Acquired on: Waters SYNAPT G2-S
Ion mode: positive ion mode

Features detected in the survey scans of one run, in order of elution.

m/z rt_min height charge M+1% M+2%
921.737 11.49 6.6e2 - - -
853.725 11.49 4.9e2 - - -
846.751 11.51 4.9e2 - - -
764.561 11.53 5.8e2 1 59 -
640.587 11.54 5.8e3 1 42 9
919.713 11.54 6.2e2 - - -
801.694 11.54 5.8e2 1 55 -
1038.750 11.54 5.1e2 - - -
870.746 11.54 4.7e2 - - -
867.676 11.54 4.3e2 - - -
526.431 11.54 4.1e2 - - -
1035.746 11.56 4.7e3 1 57 -
794.722 11.56 9.4e2 - - -
127.112 11.56 5.6e2 - - -
667.608 11.56 4.3e2 - - -
351.141 11.56 4.2e2 - - -
544.456 11.59 1.1e3 - - -
939.687 11.59 6.2e2 - - -
827.641 11.59 6.0e2 - - -
696.574 11.59 5.7e2 - - -
766.690 11.59 5.4e2 - - -
720.519 11.59 4.6e2 - - -
739.576 11.59 4.0e2 - - -
829.667 11.61 1.0e3 - - -
731.520 11.61 4.7e2 - - -
610.576 11.62 1.3e3 1 35 -
335.022 11.62 7.2e2 - - -
645.462 11.62 6.3e2 - - -
759.548 11.62 4.2e2 - - -
874.784 11.64 6.6e2 - - -
733.521 11.64 5.9e2 - - -
638.556 11.64 5.8e2 - - -
891.674 11.64 4.8e2 1 80 -
731.578 11.64 4.3e2 - - -
255.065 11.66 8.8e2 - - -
867.686 11.66 6.9e2 - - -
770.563 11.66 6.2e2 - - -
803.642 11.66 4.9e2 - - -
733.574 11.66 4.7e2 - - -
722.550 11.67 1.6e3 2 83 -
869.690 11.67 8.2e2 - - -
745.536 11.67 6.8e2 - - -
837.771 11.67 5.5e2 - - -
668.617 11.67 4.9e2 - - -
871.727 11.67 4.6e2 - - -
512.417 11.67 4.2e2 - - -
791.571 11.67 4.1e2 - - -
947.760 11.67 4.0e2 - - -
898.773 11.69 7.6e2 - - -
601.435 11.69 5.9e2 - - -
950.715 11.69 5.7e2 - - -
816.649 11.69 5.2e2 - - -
414.978 11.71 6.7e2 - - -
855.678 11.71 6.2e2 - - -
903.733 11.71 4.0e2 - - -
731.525 11.73 5.3e2 - - -
813.634 11.73 4.8e2 1 75 -
952.727 11.73 4.5e2 - - -
831.686 11.74 9.9e2 - - -
857.697 11.74 8.4e2 - - -
842.668 11.74 6.0e2 - - -
666.602 11.76 1.1e3 - - -
906.687 11.76 8.3e2 1 53 48
855.685 11.76 7.1e2 - - -
862.784 11.76 5.3e2 - - -
877.651 11.76 4.1e2 - - -
825.691 11.76 4.1e2 - - -
900.798 11.78 5.6e2 - - -
733.554 11.78 5.5e2 - - -
816.592 11.78 5.3e2 - - -
561.360 11.78 4.7e2 - - -
902.725 11.78 4.6e2 - - -
746.539 11.78 4.3e2 - - -
692.621 11.78 4.2e2 - - -
734.542 11.79 5.1e2 - - -
313.186 11.79 4.4e2 - - -
388.393 11.79 4.2e2 - - -
952.718 11.79 4.0e2 - - -
682.509 11.81 7.2e2 - - -
714.588 11.81 6.2e2 - - -
687.559 11.81 4.4e2 - - -
816.711 11.81 4.3e2 - - -
899.782 11.81 4.2e2 - - -
808.729 11.83 7.5e2 - - -
787.618 11.83 5.1e2 - - -
863.658 11.83 5.0e2 - - -
686.555 11.83 4.6e2 - - -
842.708 11.83 4.3e2 - - -
570.458 11.83 4.2e2 - - -
843.683 11.86 1.8e3 - - -
796.737 11.86 1.4e3 1 53 -
413.266 11.86 1.3e3 - - -
445.263 11.86 9.8e2 - - -
841.668 11.86 9.4e2 - - -
857.706 11.86 8.6e2 - - -
870.737 11.86 7.1e2 - - -
801.635 11.86 7.0e2 - - -
795.727 11.86 6.1e2 - - -
919.707 11.86 6.0e2 1 62 -
761.605 11.86 5.3e2 - - -
797.664 11.86 4.9e2 - - -
577.449 11.86 4.6e2 - - -
572.488 11.86 4.6e2 - - -
756.637 11.86 4.2e2 1 77 -
877.716 11.86 4.0e2 - - -
848.765 11.87 8.3e2 - - -
862.661 11.87 8.3e2 1 52 -
566.388 11.87 7.7e2 - - -
845.694 11.87 6.3e2 - - -
891.675 11.87 5.3e2 - - -
309.279 11.87 5.2e2 - - -
733.529 11.87 4.8e2 - - -
705.543 11.87 4.8e2 1 52 -
705.499 11.87 4.4e2 - - -
896.717 11.87 4.2e2 - - -
874.782 11.89 4.7e2 - - -
683.507 11.89 4.3e2 - - -
789.635 11.91 9.6e2 1 59 -
818.637 11.91 8.3e2 1 52 -
719.524 11.91 5.9e2 - - -
727.539 11.91 4.6e2 - - -
921.725 11.91 4.5e2 - - -
818.672 11.93 5.9e2 - - -
864.676 11.93 5.4e2 - - -
788.635 11.93 5.1e2 - - -
818.720 11.93 4.5e2 - - -
776.621 11.94 6.2e2 - - -
828.656 11.94 5.2e2 - - -
549.487 11.94 4.1e2 - - -
570.597 11.96 2.9e3 1 51 -
857.690 11.96 7.7e2 - - -
738.574 11.96 7.3e2 1 63 -
809.570 11.96 6.4e2 1 73 -
820.743 11.96 6.1e2 - - -
742.619 11.96 5.9e2 - - -
654.600 11.96 4.9e2 - - -
793.592 11.96 4.8e2 1 58 -
815.651 11.98 1.0e3 - - -
823.757 11.98 8.7e2 - - -
774.608 11.98 6.8e2 - - -
258.279 11.99 7.3e2 - - -
848.776 11.99 5.6e2 - - -
301.075 11.99 5.2e2 - - -
539.354 11.99 5.1e2 - - -
747.570 11.99 4.5e2 - - -
583.404 11.99 4.5e2 - - -
692.494 12.01 6.8e2 1 52 -
776.627 12.01 6.4e2 - - -
734.530 12.01 5.5e2 1 68 -
762.568 12.01 5.3e2 - - -
815.706 12.01 4.9e2 - - -
819.636 12.01 4.4e2 - - -
670.559 12.03 8.8e2 - - -
844.687 12.03 6.5e2 - - -
801.639 12.03 6.2e2 - - -
523.472 12.05 6.4e2 - - -
215.126 12.05 4.0e2 - - -
663.457 12.06 7.2e2 - - -
843.696 12.06 6.6e2 - - -
876.709 12.06 5.9e2 - - -
921.732 12.06 5.7e2 - - -
675.525 12.06 5.6e2 - - -
621.361 12.06 5.3e2 - - -
676.522 12.06 5.1e2 - - -
150.113 12.06 4.1e2 - - -
803.667 12.06 4.1e2 - - -
892.675 12.06 4.0e2 - - -
751.572 12.08 1.4e3 2 60 -
691.490 12.08 1.4e3 - - -
794.720 12.08 9.2e2 - - -
804.656 12.08 7.3e2 - - -
843.671 12.08 6.7e2 - - -
594.368 12.08 5.2e2 - - -
689.537 12.08 4.1e2 - - -
675.514 12.10 6.2e2 - - -
776.536 12.10 5.3e2 - - -
827.655 12.10 5.1e2 - - -
814.588 12.10 4.6e2 - - -
796.737 12.13 1.7e3 1 48 16
822.752 12.13 1.4e3 - - -
429.239 12.13 1.3e3 - - -
808.736 12.13 1.2e3 - - -
516.425 12.13 1.2e3 - - -
803.642 12.13 1.1e3 - - -
836.767 12.13 1.1e3 1 49 -
869.693 12.13 8.9e2 - - -
493.350 12.13 8.8e2 - - -
895.714 12.13 8.1e2 - - -
761.566 12.13 8.0e2 - - -
824.765 12.13 7.5e2 - - -
830.670 12.13 6.2e2 - - -
593.418 12.13 6.1e2 - - -
509.456 12.13 5.7e2 - - -
549.488 12.13 5.1e2 - - -
792.704 12.13 5.0e2 - - -
799.677 12.13 4.9e2 - - -
754.689 12.13 4.8e2 - - -
601.430 12.13 4.5e2 - - -
801.696 12.13 4.4e2 - - -
442.300 12.13 4.3e2 - - -
